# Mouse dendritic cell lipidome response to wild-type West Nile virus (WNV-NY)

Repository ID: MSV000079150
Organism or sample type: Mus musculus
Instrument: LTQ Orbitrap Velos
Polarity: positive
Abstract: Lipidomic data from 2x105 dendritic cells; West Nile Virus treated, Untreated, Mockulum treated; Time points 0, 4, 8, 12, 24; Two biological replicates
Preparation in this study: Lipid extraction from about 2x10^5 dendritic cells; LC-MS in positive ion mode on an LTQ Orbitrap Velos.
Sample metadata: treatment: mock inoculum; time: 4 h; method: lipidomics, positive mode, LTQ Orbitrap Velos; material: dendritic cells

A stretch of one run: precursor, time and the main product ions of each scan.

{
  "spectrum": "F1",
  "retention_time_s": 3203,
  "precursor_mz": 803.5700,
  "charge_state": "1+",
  "data": [[111.1523, 4], [184.0766, 6], [219.1766, 100], [220.1798, 91], [221.1827, 11], [223.8953, 4], [403.2428, 5], [509.1714, 5], [510.1780, 6], [587.3764, 5], [774.3050, 4]]
}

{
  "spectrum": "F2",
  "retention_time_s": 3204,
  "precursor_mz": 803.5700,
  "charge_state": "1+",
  "data": [[203.2146, 7], [204.1702, 6], [219.1807, 100], [220.1648, 92], [221.1867, 23], [561.4257, 4], [729.7450, 4], [730.5092, 12], [784.8621, 5], [785.7996, 20], [786.6034, 45]]
}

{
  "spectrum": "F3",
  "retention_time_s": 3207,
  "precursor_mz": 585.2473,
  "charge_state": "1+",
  "data": [[211.1783, 21], [340.0116, 19], [566.7667, 6], [568.1713, 100], [568.8814, 3]]
}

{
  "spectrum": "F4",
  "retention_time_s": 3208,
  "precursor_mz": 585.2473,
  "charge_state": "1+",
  "data": [[211.1568, 20], [340.0032, 17], [568.1248, 100]]
}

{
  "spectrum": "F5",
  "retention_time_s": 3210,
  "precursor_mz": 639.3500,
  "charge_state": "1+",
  "data": [[387.1664, 3], [433.2404, 11], [582.2537, 8], [583.2835, 40], [621.6154, 12], [622.3472, 100], [622.9647, 4]]
}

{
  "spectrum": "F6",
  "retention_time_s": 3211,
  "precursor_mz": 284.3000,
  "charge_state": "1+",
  "data": [[102.1234, 4], [109.1320, 5], [228.1924, 3], [248.2800, 19], [266.3014, 38], [267.2881, 100]]
}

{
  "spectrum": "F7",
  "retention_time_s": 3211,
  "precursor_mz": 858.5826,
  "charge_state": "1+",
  "data": [[184.0752, 100], [185.0788, 7], [195.0385, 11], [219.1764, 4], [369.1864, 6], [576.0248, 7], [746.3560, 6], [802.4362, 10]]
}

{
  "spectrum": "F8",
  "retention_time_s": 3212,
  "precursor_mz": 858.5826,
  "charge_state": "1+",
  "data": [[184.0406, 31], [219.1434, 13], [561.4951, 12], [601.7385, 13], [619.9675, 13], [651.4895, 14], [652.6431, 11], [799.6139, 12], [801.4198, 46], [802.5208, 100], [823.7886, 16], [839.7952, 13], [840.8855, 29], [841.8140, 22]]
}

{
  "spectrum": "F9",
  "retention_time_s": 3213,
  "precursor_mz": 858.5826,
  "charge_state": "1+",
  "data": [[183.9971, 30], [194.9714, 13], [219.2300, 11], [509.5832, 9], [601.5321, 15], [746.0592, 16], [799.5894, 12], [801.6151, 48], [802.6205, 100], [813.6605, 10], [823.8223, 27], [839.7322, 12], [840.7035, 29], [841.6064, 24]]
}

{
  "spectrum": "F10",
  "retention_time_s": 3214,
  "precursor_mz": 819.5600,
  "data": [[107.0507, 11], [163.1141, 11], [179.1091, 9], [184.0753, 100], [185.0792, 8], [219.1765, 79], [220.1799, 20], [279.1868, 3], [362.1377, 4], [367.3389, 3], [416.1482, 5], [522.1936, 24]]
}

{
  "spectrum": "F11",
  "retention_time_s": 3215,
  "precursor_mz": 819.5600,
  "data": [[219.1836, 10], [384.1822, 18], [522.1932, 49], [577.6578, 14], [578.3495, 15], [602.4133, 56], [633.2962, 23], [634.4106, 19], [689.4822, 41], [690.4294, 100], [745.6603, 19], [746.5809, 48], [801.4655, 18], [802.6884, 20]]
}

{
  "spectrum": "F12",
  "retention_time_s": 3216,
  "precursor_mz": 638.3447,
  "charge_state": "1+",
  "data": [[102.0911, 4], [196.8115, 6], [262.0959, 5], [265.3023, 5], [326.8910, 4], [335.3651, 6], [393.0875, 7], [509.1746, 5], [510.1765, 6], [525.1887, 9], [526.1876, 25], [581.2433, 16], [582.2517, 100]]
}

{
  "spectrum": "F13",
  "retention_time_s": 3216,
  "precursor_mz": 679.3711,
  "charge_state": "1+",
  "data": [[231.2098, 31], [268.7502, 27], [337.1929, 24], [425.2996, 23], [471.3534, 24], [536.5653, 22], [563.5795, 44], [611.4786, 30], [619.7351, 22], [623.5040, 100], [642.6917, 23], [647.4146, 25], [661.6666, 76], [662.5280, 22]]
}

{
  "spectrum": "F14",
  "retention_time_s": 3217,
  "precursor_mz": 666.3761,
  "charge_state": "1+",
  "data": [[215.1456, 3], [223.0546, 4], [271.2088, 7], [279.1174, 9], [335.1808, 11], [433.1588, 5], [453.1286, 7], [509.1908, 38], [565.2543, 17], [621.3171, 100]]
}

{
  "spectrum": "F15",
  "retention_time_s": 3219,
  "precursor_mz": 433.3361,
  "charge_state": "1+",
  "data": [[98.9852, 13], [147.1185, 15], [149.0248, 100], [215.1461, 3], [223.0534, 5], [245.0002, 35], [279.1167, 5], [321.0323, 18], [377.0951, 45]]
}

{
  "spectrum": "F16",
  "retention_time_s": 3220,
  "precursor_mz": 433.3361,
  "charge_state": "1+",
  "data": [[85.0997, 58], [127.0888, 66], [141.0816, 74], [149.0255, 8], [244.9950, 6], [275.1372, 65], [279.1403, 15], [289.1104, 75], [293.1381, 56], [307.2032, 44], [321.0863, 17], [377.1154, 100], [378.0861, 10], [415.4853, 11]]
}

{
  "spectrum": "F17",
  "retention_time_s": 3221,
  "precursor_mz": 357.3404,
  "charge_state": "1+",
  "data": [[115.0807, 4], [133.0392, 3], [175.0837, 4], [245.1510, 11], [269.1652, 6], [273.1881, 4], [283.3354, 3], [285.3483, 21], [339.3170, 100], [340.2121, 7]]
}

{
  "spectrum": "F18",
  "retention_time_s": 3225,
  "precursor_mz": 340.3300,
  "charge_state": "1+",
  "data": [[109.1119, 5], [111.1302, 5], [123.1246, 5], [137.1471, 5], [247.2721, 6], [249.2613, 7], [250.2706, 5], [265.2927, 11], [266.3353, 5], [267.3024, 54], [268.3121, 34], [284.3503, 10], [285.3315, 100], [286.3130, 43]]
}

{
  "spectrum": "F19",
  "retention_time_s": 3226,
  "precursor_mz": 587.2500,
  "data": [[211.2331, 15], [212.2532, 11], [213.2474, 5], [340.2021, 4], [341.0343, 4], [342.0775, 12], [515.4667, 11], [551.6061, 4], [568.5443, 6], [569.6281, 33], [570.2796, 100]]
}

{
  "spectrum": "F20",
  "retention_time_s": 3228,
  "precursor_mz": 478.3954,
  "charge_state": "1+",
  "data": [[433.3657, 100], [450.3175, 5], [460.5511, 15], [461.4438, 8]]
}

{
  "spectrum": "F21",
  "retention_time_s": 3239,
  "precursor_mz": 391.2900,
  "data": [[109.1489, 4], [113.1519, 16], [148.9513, 49], [166.9981, 14], [261.0483, 10], [265.2708, 5], [279.0953, 53], [293.2634, 6], [307.3278, 9], [334.2158, 6], [335.2006, 21], [355.3206, 20], [373.3253, 100], [374.3031, 10]]
}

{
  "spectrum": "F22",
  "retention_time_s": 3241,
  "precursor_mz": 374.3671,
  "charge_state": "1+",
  "data": [[107.0503, 6], [263.0495, 44], [319.1124, 100], [339.2730, 3], [357.2821, 6]]
}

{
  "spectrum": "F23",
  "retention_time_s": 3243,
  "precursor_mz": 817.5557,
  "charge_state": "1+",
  "data": [[163.1135, 73], [184.0752, 33], [195.0393, 7], [219.1767, 100], [219.9895, 5], [380.1071, 5], [470.2292, 7], [516.3137, 6], [576.2819, 11], [616.3333, 6], [773.1720, 5]]
}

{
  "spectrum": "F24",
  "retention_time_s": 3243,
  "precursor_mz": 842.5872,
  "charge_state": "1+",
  "data": [[184.0750, 100], [219.1777, 8], [228.2240, 4], [228.9249, 5], [248.7788, 4], [266.0752, 4], [323.2864, 5], [324.9515, 4], [406.1956, 6], [524.6033, 5], [624.3710, 13]]
}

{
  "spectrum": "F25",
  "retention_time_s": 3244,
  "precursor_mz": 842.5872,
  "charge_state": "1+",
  "data": [[184.0937, 21], [457.3814, 17], [622.2028, 20], [624.4717, 77], [625.4431, 24], [657.6979, 11], [742.6317, 19], [786.9364, 22], [787.5856, 22], [806.6278, 38], [807.7924, 30], [823.7651, 16], [824.6583, 100], [825.5505, 52]]
}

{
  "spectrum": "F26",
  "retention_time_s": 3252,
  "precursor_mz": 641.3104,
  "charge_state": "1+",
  "data": [[267.2109, 16], [268.2129, 27], [283.2545, 8], [297.2630, 12], [339.9553, 14], [340.9650, 7], [579.7036, 4], [607.4963, 3], [623.8052, 14], [624.7075, 38], [625.4245, 100], [626.1258, 3]]
}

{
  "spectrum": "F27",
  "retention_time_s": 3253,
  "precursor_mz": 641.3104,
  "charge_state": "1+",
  "data": [[267.2098, 13], [268.2545, 20], [297.3556, 8], [340.0996, 10], [341.1406, 5], [623.8901, 10], [625.3197, 100]]
}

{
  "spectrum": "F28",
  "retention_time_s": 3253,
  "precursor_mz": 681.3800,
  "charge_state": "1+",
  "data": [[195.0424, 3], [367.3992, 3], [370.3995, 4], [423.3680, 100], [621.4809, 6], [622.4298, 33], [623.6554, 4], [625.4264, 23], [636.3444, 5], [646.4105, 6], [652.4565, 5], [663.6483, 9], [664.6904, 3]]
}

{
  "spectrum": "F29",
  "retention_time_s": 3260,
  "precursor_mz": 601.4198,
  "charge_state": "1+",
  "data": [[95.0861, 38], [171.9458, 30], [179.9725, 37], [248.1324, 45], [257.2725, 30], [274.1819, 27], [289.8271, 32], [318.2462, 100], [319.2473, 47], [321.2439, 78], [379.0843, 24], [398.1367, 24], [461.7634, 25], [496.6934, 28]]
}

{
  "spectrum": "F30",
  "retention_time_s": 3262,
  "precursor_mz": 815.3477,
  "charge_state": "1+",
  "data": [[184.0188, 28], [184.9324, 7], [194.9897, 100], [219.1922, 10], [552.4856, 15], [596.4845, 10], [629.9351, 6], [630.7114, 17], [673.6346, 5], [758.5770, 5], [759.5886, 11], [770.6007, 57], [796.8213, 7], [797.7742, 10]]
}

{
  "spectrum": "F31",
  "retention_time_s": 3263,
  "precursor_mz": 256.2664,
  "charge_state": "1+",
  "data": [[102.0577, 28], [116.1008, 20], [164.1763, 8], [180.0380, 11], [181.1507, 14], [183.1595, 28], [184.2273, 19], [186.1847, 11], [191.1855, 10], [200.1891, 18], [201.2177, 94], [202.2325, 100], [221.1455, 12], [239.1958, 14]]
}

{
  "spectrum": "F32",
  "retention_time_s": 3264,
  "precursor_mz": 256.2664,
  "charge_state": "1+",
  "data": [[55.0416, 11], [102.1157, 25], [111.9724, 8], [116.0975, 15], [182.0443, 19], [184.0893, 11], [196.1352, 16], [200.1021, 16], [201.2264, 29], [202.2056, 100], [213.9845, 8], [220.2703, 18], [238.1519, 56], [239.2725, 22]]
}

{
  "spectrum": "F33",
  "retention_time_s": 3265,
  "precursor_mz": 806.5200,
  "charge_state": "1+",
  "data": [[152.0084, 5], [184.0755, 40], [195.0382, 1], [219.1766, 3], [241.1591, 3], [370.1779, 18], [588.3475, 14], [806.5165, 100]]
}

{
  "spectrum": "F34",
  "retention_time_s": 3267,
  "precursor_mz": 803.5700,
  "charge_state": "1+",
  "data": [[127.0477, 4], [158.8168, 4], [184.0765, 5], [219.1765, 100], [220.1801, 71], [221.1834, 11], [233.8217, 4], [488.7993, 4], [488.9769, 4], [541.2209, 4], [589.0797, 4], [608.7286, 4], [656.7535, 4], [803.5818, 6]]
}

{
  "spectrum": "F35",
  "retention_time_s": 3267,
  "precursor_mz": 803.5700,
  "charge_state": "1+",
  "data": [[203.1865, 6], [204.1416, 6], [219.1356, 100], [220.1422, 73], [221.1333, 16], [561.4327, 6], [562.3781, 4], [729.6095, 5], [730.4875, 14], [784.6378, 5], [785.7739, 17], [786.5565, 42]]
}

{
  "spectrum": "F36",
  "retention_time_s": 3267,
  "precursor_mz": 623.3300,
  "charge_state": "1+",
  "data": [[147.1184, 6], [148.1217, 3], [189.1659, 2], [190.1690, 2], [245.0001, 4], [295.1130, 2], [296.1162, 2], [321.0320, 2], [377.0958, 3], [378.0990, 3], [433.1590, 18], [434.1618, 33], [435.1646, 13], [623.3235, 100]]
}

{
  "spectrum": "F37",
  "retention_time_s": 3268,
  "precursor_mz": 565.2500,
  "data": [[215.1456, 24], [223.0543, 34], [271.2083, 39], [279.1172, 51], [281.2980, 28], [282.2821, 55], [299.3089, 50], [309.3295, 25], [310.3134, 55], [327.3404, 49], [335.1805, 26], [453.1278, 38], [509.1903, 100], [565.2538, 78]]
}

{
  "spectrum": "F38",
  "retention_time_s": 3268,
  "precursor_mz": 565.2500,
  "data": [[215.0931, 4], [241.2013, 3], [271.2110, 10], [279.1121, 5], [281.2781, 22], [282.2635, 5], [299.3114, 7], [309.3349, 24], [310.2873, 4], [327.3540, 7], [335.1851, 16], [453.2578, 7], [509.2372, 100], [547.5803, 8]]
}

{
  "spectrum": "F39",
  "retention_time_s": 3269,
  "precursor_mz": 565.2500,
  "data": [[215.1588, 4], [271.1404, 9], [279.0905, 6], [281.2953, 20], [282.2726, 4], [299.2748, 6], [309.2984, 23], [310.2507, 5], [327.3574, 6], [335.1033, 17], [453.1006, 7], [509.1667, 100], [509.7953, 4], [547.5735, 10]]
}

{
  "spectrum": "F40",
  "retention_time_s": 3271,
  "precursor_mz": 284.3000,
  "data": [[164.1622, 3], [165.1764, 4], [213.1764, 3], [228.2059, 6], [247.2526, 5], [249.2298, 54], [267.2636, 100]]
}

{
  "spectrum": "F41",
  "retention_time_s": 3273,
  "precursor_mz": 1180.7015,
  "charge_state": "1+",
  "data": [[500.3706, 45], [531.9427, 72], [604.2096, 67], [654.4882, 56], [696.6571, 67], [830.7670, 59], [860.6367, 50], [906.6664, 57], [967.7463, 95], [1004.6021, 56], [1022.9146, 51], [1076.7715, 67], [1114.9482, 100], [1153.9174, 58]]
}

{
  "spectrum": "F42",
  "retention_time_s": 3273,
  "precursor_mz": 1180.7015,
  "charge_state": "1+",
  "data": [[291.1856, 41], [543.6157, 62], [714.6116, 70], [772.4127, 61], [793.8661, 54], [888.8130, 46], [946.7002, 73], [962.8259, 77], [964.8065, 53], [1023.0869, 100], [1131.4918, 45], [1151.1207, 86], [1151.7625, 39], [1162.2955, 40]]
}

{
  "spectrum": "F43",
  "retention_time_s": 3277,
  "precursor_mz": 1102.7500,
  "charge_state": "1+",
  "data": [[373.3476, 58], [480.1986, 49], [781.4233, 61], [809.4685, 65], [820.7542, 80], [868.5115, 50], [888.7189, 60], [896.3955, 100], [906.9280, 51], [934.5128, 67], [988.6643, 55], [992.6167, 48], [1042.1920, 73], [1046.8564, 49]]
}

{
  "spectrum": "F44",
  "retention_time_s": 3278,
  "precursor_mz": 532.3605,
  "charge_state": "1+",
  "data": [[319.1128, 12], [375.1761, 100], [431.2393, 33], [487.3023, 5]]
}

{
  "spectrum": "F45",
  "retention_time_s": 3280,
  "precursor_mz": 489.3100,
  "data": [[376.2109, 7], [377.1941, 13], [432.2980, 33], [433.2480, 100], [471.4074, 4]]
}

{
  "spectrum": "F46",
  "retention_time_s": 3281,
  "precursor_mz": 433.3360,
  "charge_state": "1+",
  "data": [[85.1221, 52], [127.0769, 70], [141.0881, 81], [149.1098, 15], [275.1521, 88], [289.0899, 100], [293.1703, 37], [307.1503, 45], [321.0976, 6], [376.3222, 10], [377.1910, 63], [415.4070, 14], [416.2740, 6]]
}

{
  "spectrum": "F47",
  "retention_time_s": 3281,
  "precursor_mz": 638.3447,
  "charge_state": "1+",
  "data": [[337.0255, 5], [393.0896, 6], [394.0943, 8], [400.8951, 3], [525.1834, 7], [526.1891, 23], [560.8256, 3], [581.2440, 14], [582.2516, 100]]
}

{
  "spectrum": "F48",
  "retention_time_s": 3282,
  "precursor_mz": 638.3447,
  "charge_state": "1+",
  "data": [[581.2638, 14], [582.3371, 85], [583.2554, 5], [620.7008, 8], [621.3839, 100]]
}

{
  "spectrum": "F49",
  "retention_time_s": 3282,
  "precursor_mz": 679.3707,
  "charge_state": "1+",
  "data": [[183.9632, 94], [184.9953, 27], [226.1979, 17], [299.3431, 14], [319.2097, 20], [327.2307, 26], [373.1695, 30], [473.2026, 17], [525.4740, 33], [607.5989, 26], [622.4590, 18], [623.5492, 58], [661.4404, 100], [662.1785, 60]]
}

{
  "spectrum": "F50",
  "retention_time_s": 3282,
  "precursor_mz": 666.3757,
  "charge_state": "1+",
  "data": [[215.1454, 7], [223.0543, 18], [271.2089, 13], [279.1173, 21], [335.1807, 9], [377.0958, 4], [397.0647, 3], [433.1588, 27], [453.1274, 22], [509.1906, 51], [565.2538, 7], [621.3168, 100]]
}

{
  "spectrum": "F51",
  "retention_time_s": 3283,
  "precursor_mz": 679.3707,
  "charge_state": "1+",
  "data": [[184.1129, 100], [185.0992, 30], [341.2579, 20], [503.2565, 16], [519.5544, 26], [533.3066, 15], [543.5569, 16], [547.9322, 15], [581.2311, 17], [596.4655, 15], [606.1698, 18], [621.4216, 51], [661.5699, 62], [662.4192, 69]]
}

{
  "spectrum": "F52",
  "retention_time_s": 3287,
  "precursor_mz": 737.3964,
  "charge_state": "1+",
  "data": [[184.1180, 4], [185.0576, 7], [194.9971, 11], [377.3095, 7], [596.6626, 4], [644.3270, 4], [665.4789, 6], [680.0818, 5], [681.3073, 100], [702.7543, 4], [707.0734, 5], [718.9224, 5], [719.6722, 12], [720.5885, 5]]
}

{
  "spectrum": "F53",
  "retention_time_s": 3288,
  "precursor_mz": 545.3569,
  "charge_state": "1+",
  "data": [[175.8527, 3], [433.2325, 5], [452.8905, 4], [489.2970, 100], [493.9021, 3], [528.4871, 8]]
}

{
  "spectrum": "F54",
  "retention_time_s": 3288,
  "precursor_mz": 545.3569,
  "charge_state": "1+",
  "data": [[384.3420, 3], [388.3209, 12], [473.3882, 5], [489.3471, 100], [510.4694, 7], [526.5690, 14], [527.5481, 52], [528.5193, 29]]
}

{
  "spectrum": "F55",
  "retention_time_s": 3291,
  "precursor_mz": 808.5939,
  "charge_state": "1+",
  "data": [[184.0341, 100], [184.8662, 4], [370.1797, 10], [371.2329, 7], [535.5269, 3], [588.4849, 10], [589.3780, 22], [590.5006, 8], [667.7174, 4], [749.5896, 4]]
}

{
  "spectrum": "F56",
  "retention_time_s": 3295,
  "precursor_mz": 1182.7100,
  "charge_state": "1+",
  "data": [[483.4411, 36], [562.3097, 46], [577.5625, 36], [618.6023, 54], [632.7777, 35], [779.5458, 46], [917.6411, 40], [920.3761, 39], [961.7853, 41], [1088.0721, 42], [1090.6409, 39], [1116.3352, 100], [1132.9515, 70], [1164.7383, 88]]
}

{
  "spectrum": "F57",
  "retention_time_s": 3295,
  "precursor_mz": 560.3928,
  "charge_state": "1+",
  "data": [[414.3841, 4], [416.3925, 5], [417.3951, 24], [430.4079, 7], [431.4121, 23], [508.4659, 10], [525.1821, 3], [525.4908, 40], [526.4755, 37], [539.9319, 3], [543.5024, 100]]
}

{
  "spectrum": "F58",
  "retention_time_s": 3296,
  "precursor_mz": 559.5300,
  "data": [[261.2242, 3], [399.3677, 4], [402.3765, 6], [413.3800, 3], [416.3927, 29], [418.4070, 3], [430.4089, 25], [444.4255, 4], [507.4603, 10], [524.4885, 40], [525.4720, 33], [542.4988, 100], [559.5255, 48]]
}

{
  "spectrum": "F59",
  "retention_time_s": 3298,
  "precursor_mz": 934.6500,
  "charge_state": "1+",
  "data": [[527.3656, 12], [583.5095, 4], [637.5516, 7], [675.4709, 7], [693.3663, 40], [731.5217, 36], [748.7083, 15], [749.5031, 100], [787.6495, 12], [805.4059, 21], [843.6841, 11], [861.5073, 9], [899.8107, 11], [916.9264, 3]]
}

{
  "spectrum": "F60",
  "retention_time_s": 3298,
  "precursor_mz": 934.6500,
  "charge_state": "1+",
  "data": [[527.3199, 7], [583.4884, 3], [637.3469, 6], [675.4972, 5], [693.2401, 30], [731.4370, 27], [749.3093, 100], [750.2106, 3], [787.5981, 11], [804.8776, 10], [805.5493, 15], [843.6128, 12], [861.4130, 8], [899.7444, 14]]
}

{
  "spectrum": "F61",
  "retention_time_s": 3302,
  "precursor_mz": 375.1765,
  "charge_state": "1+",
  "data": [[263.0497, 40], [319.1127, 100], [375.1762, 64]]
}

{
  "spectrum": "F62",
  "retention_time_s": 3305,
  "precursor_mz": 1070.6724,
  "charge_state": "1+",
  "data": [[418.3314, 20], [610.2791, 16], [627.6278, 33], [643.6184, 18], [645.5781, 13], [722.8708, 12], [756.7185, 12], [958.2853, 12], [1013.7904, 46], [1014.7994, 100], [1028.9568, 12], [1035.7826, 14], [1052.7581, 19], [1054.1648, 24]]
}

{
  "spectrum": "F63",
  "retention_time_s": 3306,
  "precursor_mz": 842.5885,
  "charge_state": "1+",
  "data": [[90.8713, 6], [108.0482, 6], [118.1048, 7], [134.8372, 6], [148.0927, 6], [168.0733, 7], [184.0753, 100], [219.1770, 9], [356.4422, 8], [406.2008, 18], [514.7833, 9], [565.2429, 8], [624.3697, 62], [721.3228, 9]]
}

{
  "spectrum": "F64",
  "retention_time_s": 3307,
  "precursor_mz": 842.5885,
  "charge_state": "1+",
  "data": [[184.0856, 4], [219.1774, 5], [355.4198, 9], [406.2100, 15], [624.4203, 100], [625.4883, 17], [702.6300, 5], [783.6755, 6], [784.7219, 5], [787.4198, 15], [807.4080, 12], [824.0267, 7], [824.6865, 17], [825.6752, 19]]
}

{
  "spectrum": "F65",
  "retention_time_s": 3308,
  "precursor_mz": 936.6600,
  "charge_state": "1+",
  "data": [[528.4817, 9], [663.7495, 9], [694.4125, 21], [695.4658, 21], [732.5927, 21], [733.5413, 30], [749.6292, 15], [750.5272, 48], [751.4478, 100], [789.5977, 24], [806.4625, 20], [807.5493, 27], [845.6663, 12], [901.6830, 16]]
}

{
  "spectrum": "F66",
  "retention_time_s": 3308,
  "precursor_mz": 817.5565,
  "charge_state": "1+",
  "data": [[97.0527, 4], [116.9694, 7], [146.9552, 4], [163.1135, 18], [179.1082, 7], [184.0752, 61], [195.0380, 15], [219.1764, 100], [336.1961, 19], [354.8656, 4], [364.1884, 7], [419.6514, 4], [543.9323, 4], [690.7778, 4]]
}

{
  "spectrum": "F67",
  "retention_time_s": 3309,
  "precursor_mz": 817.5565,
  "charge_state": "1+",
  "data": [[184.0347, 4], [203.2005, 5], [219.1300, 59], [526.3257, 4], [576.2438, 42], [631.0021, 4], [632.3157, 100], [688.4137, 51], [744.4915, 25], [761.6067, 6], [772.6617, 24], [782.7859, 6], [799.6870, 8], [800.5640, 10]]
}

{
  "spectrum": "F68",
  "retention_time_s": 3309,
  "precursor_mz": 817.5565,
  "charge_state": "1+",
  "data": [[195.0452, 3], [219.1600, 53], [526.4575, 5], [554.4939, 4], [576.2988, 42], [632.3657, 100], [688.4758, 47], [743.8765, 4], [744.5206, 20], [761.4847, 5], [772.5846, 21], [782.7482, 6], [799.7223, 5], [800.6047, 10]]
}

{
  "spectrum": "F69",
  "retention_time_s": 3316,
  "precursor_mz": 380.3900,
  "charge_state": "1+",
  "data": [[198.2007, 50], [212.2007, 89], [226.2269, 81], [247.2861, 100], [254.2785, 80], [265.2809, 57], [268.3018, 68], [282.3252, 57], [296.3396, 50], [310.3617, 76], [311.2045, 44], [324.2994, 85], [361.3717, 41], [362.3956, 67]]
}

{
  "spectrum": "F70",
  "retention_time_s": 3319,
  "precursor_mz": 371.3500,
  "data": [[129.0173, 8], [133.0866, 12], [147.0670, 10], [194.9864, 23], [241.1192, 8], [245.1984, 10], [259.1485, 44], [273.2417, 13], [295.0840, 10], [299.3550, 7], [311.0227, 9], [328.9754, 100], [353.2536, 49], [355.0592, 50]]
}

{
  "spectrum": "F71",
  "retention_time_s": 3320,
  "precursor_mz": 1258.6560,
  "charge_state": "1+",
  "data": [[594.1864, 30], [631.6254, 35], [660.5854, 30], [687.5985, 73], [814.7002, 50], [906.6107, 35], [976.7468, 31], [1017.8557, 100], [1058.8627, 62], [1129.8894, 37], [1202.9991, 37], [1215.0815, 33], [1223.7712, 38], [1240.9022, 59]]
}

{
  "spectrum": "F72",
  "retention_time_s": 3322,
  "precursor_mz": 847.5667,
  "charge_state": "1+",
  "data": [[97.0660, 9], [163.1135, 5], [205.1610, 20], [219.1769, 100], [334.1804, 7], [552.3498, 16], [770.5186, 7]]
}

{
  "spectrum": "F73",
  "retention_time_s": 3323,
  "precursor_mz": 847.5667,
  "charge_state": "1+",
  "data": [[219.1413, 12], [468.2253, 3], [524.3477, 4], [552.3751, 69], [580.3766, 4], [770.5231, 100], [798.5254, 5], [812.6146, 5]]
}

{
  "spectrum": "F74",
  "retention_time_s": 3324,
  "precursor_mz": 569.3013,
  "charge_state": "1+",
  "data": [[401.1108, 14], [457.1744, 100], [513.2375, 22]]
}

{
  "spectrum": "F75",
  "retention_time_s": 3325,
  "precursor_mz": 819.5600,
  "data": [[163.1128, 9], [164.1165, 7], [184.0751, 100], [185.0792, 9], [219.1765, 21], [220.1801, 20], [244.8712, 4], [283.2649, 6], [284.2769, 4], [284.3408, 4], [286.7242, 4], [336.1935, 13], [337.1961, 14], [338.1993, 5]]
}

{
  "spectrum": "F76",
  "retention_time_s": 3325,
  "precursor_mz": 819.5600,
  "data": [[576.3660, 26], [577.2753, 71], [578.2313, 73], [602.4138, 13], [632.6620, 14], [633.4351, 31], [634.3440, 54], [689.4353, 17], [690.4635, 48], [746.5123, 17], [773.8734, 21], [774.5470, 100], [801.6324, 13], [802.5868, 23]]
}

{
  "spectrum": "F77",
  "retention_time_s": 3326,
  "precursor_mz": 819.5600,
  "data": [[184.0681, 12], [219.1694, 15], [576.5255, 18], [577.3348, 57], [578.3201, 58], [633.4133, 34], [634.3491, 51], [689.6007, 15], [690.4591, 46], [746.5222, 15], [773.6730, 14], [774.5258, 100], [801.7498, 15], [802.7026, 12]]
}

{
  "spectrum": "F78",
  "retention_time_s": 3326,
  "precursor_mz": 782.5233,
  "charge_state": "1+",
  "data": [[184.0753, 65], [219.1766, 100], [260.1673, 51], [303.1736, 25], [346.1799, 37]]
}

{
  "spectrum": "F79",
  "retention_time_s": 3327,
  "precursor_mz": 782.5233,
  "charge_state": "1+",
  "data": [[184.0466, 8], [219.1695, 5], [260.1652, 45], [303.1815, 11], [346.1756, 50], [563.3999, 4], [564.3903, 100]]
}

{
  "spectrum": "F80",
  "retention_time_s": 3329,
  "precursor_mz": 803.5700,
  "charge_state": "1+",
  "data": [[94.0829, 4], [100.9723, 4], [109.0055, 4], [174.9219, 4], [184.0748, 9], [219.1764, 100], [220.1799, 78], [221.1832, 15], [224.0511, 4], [258.3197, 4], [268.7499, 4], [495.2616, 4], [745.2907, 4], [798.7412, 4]]
}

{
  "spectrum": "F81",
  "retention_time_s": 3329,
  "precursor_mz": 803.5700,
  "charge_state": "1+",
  "data": [[203.1097, 8], [204.1850, 4], [219.1322, 100], [220.1395, 77], [221.1341, 18], [729.4884, 7], [730.5629, 13], [785.4808, 10], [786.5803, 50]]
}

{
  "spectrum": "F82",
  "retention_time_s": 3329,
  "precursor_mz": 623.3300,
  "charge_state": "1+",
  "data": [[147.1184, 5], [148.1215, 2], [189.1655, 1], [239.0493, 1], [244.9999, 4], [295.1126, 2], [296.1151, 2], [321.0321, 2], [377.0956, 3], [378.0996, 3], [433.1584, 19], [434.1616, 33], [435.1644, 13], [623.3226, 100]]
}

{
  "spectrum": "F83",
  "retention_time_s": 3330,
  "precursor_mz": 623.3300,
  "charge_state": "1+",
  "data": [[337.2642, 4], [361.1285, 17], [377.1427, 4], [378.1683, 4], [416.2878, 6], [417.1960, 100], [417.9394, 4], [433.2194, 22], [434.2162, 32], [435.2004, 9], [510.2816, 12], [511.2595, 11], [566.3526, 17], [567.3594, 27]]
}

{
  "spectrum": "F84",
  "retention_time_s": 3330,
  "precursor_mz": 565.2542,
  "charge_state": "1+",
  "data": [[219.1764, 100], [220.1799, 70], [260.1668, 25], [261.1707, 22], [271.2083, 22], [279.1173, 24], [281.2976, 28], [282.2820, 82], [299.3087, 46], [309.3291, 22], [310.3134, 81], [327.3401, 47], [509.1899, 37], [565.2532, 33]]
}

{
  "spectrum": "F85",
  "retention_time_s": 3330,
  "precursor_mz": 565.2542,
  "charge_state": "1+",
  "data": [[260.1613, 8], [271.1463, 9], [281.2730, 37], [282.2486, 9], [299.2651, 13], [309.2961, 45], [310.2813, 9], [327.3070, 15], [335.1212, 15], [346.1776, 59], [347.1524, 67], [493.5249, 9], [509.1976, 100], [547.5607, 15]]
}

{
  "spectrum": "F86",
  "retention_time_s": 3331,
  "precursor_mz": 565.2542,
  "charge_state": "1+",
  "data": [[260.1517, 9], [261.1392, 10], [271.2127, 10], [281.3050, 46], [282.3183, 10], [309.3437, 50], [310.3063, 9], [327.3545, 20], [335.1827, 18], [346.1646, 64], [347.1791, 80], [493.4785, 9], [509.2431, 100], [547.5997, 17]]
}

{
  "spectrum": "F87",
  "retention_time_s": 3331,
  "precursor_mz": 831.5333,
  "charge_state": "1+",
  "data": [[163.1135, 15], [184.0752, 35], [219.1765, 100], [220.1792, 5], [294.1115, 16], [311.2946, 4], [360.1599, 7], [378.1695, 17], [480.1767, 4]]
}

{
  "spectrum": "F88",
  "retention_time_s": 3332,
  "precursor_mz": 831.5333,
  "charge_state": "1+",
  "data": [[219.1272, 47], [378.2002, 39], [484.2558, 55], [540.2444, 38], [568.4268, 14], [590.2600, 15], [596.4474, 89], [646.3579, 24], [702.3375, 52], [758.4722, 21], [771.5076, 16], [786.4574, 100], [813.8788, 15], [814.5303, 42]]
}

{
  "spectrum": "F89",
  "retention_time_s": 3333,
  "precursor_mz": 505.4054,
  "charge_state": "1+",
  "data": [[282.1982, 6], [337.3548, 3], [369.2172, 3], [415.4510, 4], [432.5115, 4], [433.3545, 24], [449.3529, 5], [451.3634, 4], [459.4732, 3], [463.5679, 4], [469.5407, 10], [487.3779, 100], [488.3038, 71], [489.1638, 7]]
}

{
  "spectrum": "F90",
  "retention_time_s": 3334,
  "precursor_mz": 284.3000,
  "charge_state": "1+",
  "data": [[213.2061, 3], [247.3124, 5], [249.2352, 51], [266.2696, 35], [267.3064, 100]]
}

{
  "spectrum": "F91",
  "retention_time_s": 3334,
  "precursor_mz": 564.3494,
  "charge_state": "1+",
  "data": [[219.1765, 100], [260.1671, 26], [346.1799, 26]]
}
